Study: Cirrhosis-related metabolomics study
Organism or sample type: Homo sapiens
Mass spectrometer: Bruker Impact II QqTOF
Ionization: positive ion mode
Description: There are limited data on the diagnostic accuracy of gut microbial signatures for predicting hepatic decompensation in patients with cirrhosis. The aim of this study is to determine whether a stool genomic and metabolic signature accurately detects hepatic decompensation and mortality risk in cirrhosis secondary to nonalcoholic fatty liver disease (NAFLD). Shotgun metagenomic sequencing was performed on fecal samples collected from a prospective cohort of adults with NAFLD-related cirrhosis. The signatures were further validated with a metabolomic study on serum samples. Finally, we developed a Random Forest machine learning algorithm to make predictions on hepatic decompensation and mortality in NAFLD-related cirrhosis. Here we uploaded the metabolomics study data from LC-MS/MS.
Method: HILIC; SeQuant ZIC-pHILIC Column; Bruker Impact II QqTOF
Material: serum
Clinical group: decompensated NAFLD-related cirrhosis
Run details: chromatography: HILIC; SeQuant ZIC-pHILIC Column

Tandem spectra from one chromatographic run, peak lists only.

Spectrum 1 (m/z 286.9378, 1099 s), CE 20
**very strong [> 50 %]** 120.970
**strong [20–50 %]** 122.929 136.945
**medium [5–20 %]** 104.996 122.969 202.975

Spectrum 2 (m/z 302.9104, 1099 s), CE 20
**very strong [> 50 %]** 136.945
**strong [20–50 %]** 138.943
**medium [5–20 %]** 120.971 122.929 218.950

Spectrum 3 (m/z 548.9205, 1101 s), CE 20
**very strong [> 50 %]** 136.945 284.979 300.952
**strong [20–50 %]** 120.970 202.974 218.949 286.934 382.959 464.959
**medium [5–20 %]** 138.943 302.912 316.925 448.985 450.940

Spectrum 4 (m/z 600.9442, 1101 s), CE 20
**very strong [> 50 %]** 270.961 284.978

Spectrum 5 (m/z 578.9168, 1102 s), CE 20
**very strong [> 50 %]** 136.945 300.953 316.925 480.934

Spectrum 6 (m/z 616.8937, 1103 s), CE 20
**very strong [> 50 %]** 136.944 284.980 286.935 300.951 450.945

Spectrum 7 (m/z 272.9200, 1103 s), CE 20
**very strong [> 50 %]** 106.955 120.971

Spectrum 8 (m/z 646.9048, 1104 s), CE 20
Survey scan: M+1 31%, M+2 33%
**very strong [> 50 %]** 136.944 300.952

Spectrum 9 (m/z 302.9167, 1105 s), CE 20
**very strong [> 50 %]** 136.944
**medium [5–20 %]** 122.929 138.943

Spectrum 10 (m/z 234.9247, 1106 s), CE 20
**very strong [> 50 %]** 136.945

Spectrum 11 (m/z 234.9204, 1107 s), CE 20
**very strong [> 50 %]** 136.945

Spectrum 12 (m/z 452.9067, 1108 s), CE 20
**very strong [> 50 %]** 136.945
**strong [20–50 %]** 122.928 138.942 286.936 300.954

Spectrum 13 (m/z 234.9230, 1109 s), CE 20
**very strong [> 50 %]** 136.945

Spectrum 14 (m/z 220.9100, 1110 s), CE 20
**very strong [> 50 %]** 136.945
**medium [5–20 %]** 98.979

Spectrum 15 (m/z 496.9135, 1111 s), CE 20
**very strong [> 50 %]** 136.945

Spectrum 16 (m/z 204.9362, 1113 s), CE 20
**very strong [> 50 %]** 120.971 122.930

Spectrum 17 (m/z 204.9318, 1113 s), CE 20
**very strong [> 50 %]** 122.928

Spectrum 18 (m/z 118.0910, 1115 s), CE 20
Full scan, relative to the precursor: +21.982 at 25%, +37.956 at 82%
**very strong [> 50 %]** 118.091

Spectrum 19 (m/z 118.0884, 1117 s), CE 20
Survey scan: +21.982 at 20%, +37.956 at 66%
**very strong [> 50 %]** 118.090

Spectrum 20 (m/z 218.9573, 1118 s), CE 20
**very strong [> 50 %]** 98.979 136.944

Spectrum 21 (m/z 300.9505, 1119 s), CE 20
**very strong [> 50 %]** 136.945

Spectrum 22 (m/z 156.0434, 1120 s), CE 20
**very strong [> 50 %]** 98.979

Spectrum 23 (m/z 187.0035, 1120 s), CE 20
**very strong [> 50 %]** 104.997

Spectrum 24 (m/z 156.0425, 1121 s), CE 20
**very strong [> 50 %]** 98.978

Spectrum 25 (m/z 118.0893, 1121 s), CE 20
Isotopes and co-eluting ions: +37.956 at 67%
**very strong [> 50 %]** 118.090

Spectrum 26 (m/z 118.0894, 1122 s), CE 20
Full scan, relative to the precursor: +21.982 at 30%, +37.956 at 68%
**very strong [> 50 %]** 118.090

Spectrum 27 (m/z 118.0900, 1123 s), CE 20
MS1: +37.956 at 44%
**very strong [> 50 %]** 118.091

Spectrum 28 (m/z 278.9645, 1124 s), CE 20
**very strong [> 50 %]** 98.979

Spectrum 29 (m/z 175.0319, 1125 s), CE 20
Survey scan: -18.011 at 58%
**very strong [> 50 %]** 118.090

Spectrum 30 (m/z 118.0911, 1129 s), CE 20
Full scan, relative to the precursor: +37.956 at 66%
**very strong [> 50 %]** 118.091

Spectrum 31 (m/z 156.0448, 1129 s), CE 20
**very strong [> 50 %]** 98.979

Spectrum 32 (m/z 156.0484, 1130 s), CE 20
**very strong [> 50 %]** 98.979

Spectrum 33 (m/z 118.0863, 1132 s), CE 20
**very strong [> 50 %]** 118.091

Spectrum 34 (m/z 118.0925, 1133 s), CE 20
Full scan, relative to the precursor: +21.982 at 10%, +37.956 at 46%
**very strong [> 50 %]** 118.091

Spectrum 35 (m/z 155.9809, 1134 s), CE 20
**very strong [> 50 %]** 98.979

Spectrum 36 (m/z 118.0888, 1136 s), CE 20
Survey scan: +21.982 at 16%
**very strong [> 50 %]** 118.090

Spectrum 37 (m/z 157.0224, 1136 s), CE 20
**very strong [> 50 %]** 98.979 116.991

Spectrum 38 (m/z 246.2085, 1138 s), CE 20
**very strong [> 50 %]** 246.212

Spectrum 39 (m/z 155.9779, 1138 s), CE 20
**very strong [> 50 %]** 98.979

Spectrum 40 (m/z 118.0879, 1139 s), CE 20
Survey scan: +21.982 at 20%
**very strong [> 50 %]** 118.090

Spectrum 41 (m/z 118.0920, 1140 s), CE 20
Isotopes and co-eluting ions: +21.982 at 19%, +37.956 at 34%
**very strong [> 50 %]** 118.090

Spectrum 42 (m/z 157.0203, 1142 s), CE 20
**very strong [> 50 %]** 98.979

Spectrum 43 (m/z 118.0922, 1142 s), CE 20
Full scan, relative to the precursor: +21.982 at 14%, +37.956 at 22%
**very strong [> 50 %]** 118.091

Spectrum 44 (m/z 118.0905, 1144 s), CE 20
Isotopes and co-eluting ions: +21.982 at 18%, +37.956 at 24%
**very strong [> 50 %]** 118.090

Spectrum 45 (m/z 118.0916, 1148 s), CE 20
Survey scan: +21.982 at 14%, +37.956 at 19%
**very strong [> 50 %]** 118.090

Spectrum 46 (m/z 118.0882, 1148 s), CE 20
**very strong [> 50 %]** 118.091

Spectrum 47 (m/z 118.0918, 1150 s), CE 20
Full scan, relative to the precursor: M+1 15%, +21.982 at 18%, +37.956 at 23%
**very strong [> 50 %]** 118.091

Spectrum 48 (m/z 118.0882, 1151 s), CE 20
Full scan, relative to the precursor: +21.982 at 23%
**very strong [> 50 %]** 118.091

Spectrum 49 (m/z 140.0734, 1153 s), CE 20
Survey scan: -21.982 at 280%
**very strong [> 50 %]** 83.025

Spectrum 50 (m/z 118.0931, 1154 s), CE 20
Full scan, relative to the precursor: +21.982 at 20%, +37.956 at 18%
**very strong [> 50 %]** 118.091

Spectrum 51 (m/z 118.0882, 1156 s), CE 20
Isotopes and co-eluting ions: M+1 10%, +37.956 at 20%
**very strong [> 50 %]** 118.091

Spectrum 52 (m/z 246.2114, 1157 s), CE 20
**very strong [> 50 %]** 246.212

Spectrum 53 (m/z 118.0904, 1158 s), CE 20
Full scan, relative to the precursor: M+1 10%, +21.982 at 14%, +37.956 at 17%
**very strong [> 50 %]** 118.091

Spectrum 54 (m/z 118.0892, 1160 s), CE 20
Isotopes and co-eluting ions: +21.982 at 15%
**very strong [> 50 %]** 118.091

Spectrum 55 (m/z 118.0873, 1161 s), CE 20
**very strong [> 50 %]** 118.090

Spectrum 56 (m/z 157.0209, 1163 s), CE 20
**very strong [> 50 %]** 98.979

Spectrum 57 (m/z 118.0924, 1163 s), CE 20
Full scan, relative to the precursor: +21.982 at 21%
**very strong [> 50 %]** 118.090

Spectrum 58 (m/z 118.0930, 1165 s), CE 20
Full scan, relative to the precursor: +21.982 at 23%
**very strong [> 50 %]** 118.091

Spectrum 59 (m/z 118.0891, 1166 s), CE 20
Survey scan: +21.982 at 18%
**very strong [> 50 %]** 118.090

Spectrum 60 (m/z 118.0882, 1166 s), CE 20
**very strong [> 50 %]** 118.090

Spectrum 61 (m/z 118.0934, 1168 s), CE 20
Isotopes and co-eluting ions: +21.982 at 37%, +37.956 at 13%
**very strong [> 50 %]** 118.091

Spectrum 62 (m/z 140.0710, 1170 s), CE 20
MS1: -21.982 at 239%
**very strong [> 50 %]** 83.025

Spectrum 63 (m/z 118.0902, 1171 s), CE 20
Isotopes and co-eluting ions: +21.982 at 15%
**very strong [> 50 %]** 118.090

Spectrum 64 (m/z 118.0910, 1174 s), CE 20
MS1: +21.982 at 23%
**very strong [> 50 %]** 118.091

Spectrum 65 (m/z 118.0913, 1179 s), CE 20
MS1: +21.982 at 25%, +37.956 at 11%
**very strong [> 50 %]** 118.090

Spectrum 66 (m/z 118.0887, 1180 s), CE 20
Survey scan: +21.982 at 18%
**very strong [> 50 %]** 118.090

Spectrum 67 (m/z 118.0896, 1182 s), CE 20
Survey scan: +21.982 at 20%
**very strong [> 50 %]** 118.090

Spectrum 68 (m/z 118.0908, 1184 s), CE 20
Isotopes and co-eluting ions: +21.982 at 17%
**very strong [> 50 %]** 118.090

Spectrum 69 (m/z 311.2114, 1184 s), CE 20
**very strong [> 50 %]** 311.206

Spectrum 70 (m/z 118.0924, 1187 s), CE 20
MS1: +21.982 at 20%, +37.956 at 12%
**very strong [> 50 %]** 118.090

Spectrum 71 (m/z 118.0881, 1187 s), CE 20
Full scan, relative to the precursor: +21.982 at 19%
**very strong [> 50 %]** 118.090

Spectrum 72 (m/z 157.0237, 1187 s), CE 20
**very strong [> 50 %]** 98.978

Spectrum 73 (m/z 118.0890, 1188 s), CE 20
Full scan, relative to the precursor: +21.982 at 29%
**very strong [> 50 %]** 118.090

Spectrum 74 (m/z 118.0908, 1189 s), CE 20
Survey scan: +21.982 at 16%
**very strong [> 50 %]** 118.090

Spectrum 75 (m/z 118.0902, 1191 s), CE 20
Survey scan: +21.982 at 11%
**very strong [> 50 %]** 118.090

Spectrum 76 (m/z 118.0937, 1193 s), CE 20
**very strong [> 50 %]** 118.090

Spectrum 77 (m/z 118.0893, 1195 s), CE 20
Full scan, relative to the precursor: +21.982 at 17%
**very strong [> 50 %]** 118.091

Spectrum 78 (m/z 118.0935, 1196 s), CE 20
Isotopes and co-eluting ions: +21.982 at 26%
**very strong [> 50 %]** 118.090

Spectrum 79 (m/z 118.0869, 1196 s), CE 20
**very strong [> 50 %]** 118.091

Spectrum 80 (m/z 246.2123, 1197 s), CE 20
**very strong [> 50 %]** 246.212

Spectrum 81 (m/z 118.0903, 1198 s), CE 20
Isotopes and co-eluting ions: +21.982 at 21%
**very strong [> 50 %]** 118.091

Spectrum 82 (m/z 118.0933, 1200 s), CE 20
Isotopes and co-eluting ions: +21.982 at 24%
**very strong [> 50 %]** 118.091

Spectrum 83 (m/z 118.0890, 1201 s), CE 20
**very strong [> 50 %]** 118.091

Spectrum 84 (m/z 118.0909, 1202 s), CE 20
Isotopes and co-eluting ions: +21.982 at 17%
**very strong [> 50 %]** 118.091

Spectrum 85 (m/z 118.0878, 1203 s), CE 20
**very strong [> 50 %]** 118.091

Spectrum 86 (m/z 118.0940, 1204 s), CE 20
**very strong [> 50 %]** 118.091

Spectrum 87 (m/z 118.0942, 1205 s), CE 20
**very strong [> 50 %]** 118.091

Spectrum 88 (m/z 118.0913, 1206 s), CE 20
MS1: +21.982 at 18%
**very strong [> 50 %]** 118.090

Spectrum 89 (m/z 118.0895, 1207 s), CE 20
**very strong [> 50 %]** 118.090

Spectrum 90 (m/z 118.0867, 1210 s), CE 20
**very strong [> 50 %]** 118.092

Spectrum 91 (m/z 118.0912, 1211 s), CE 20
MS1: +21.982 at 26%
**very strong [> 50 %]** 118.090
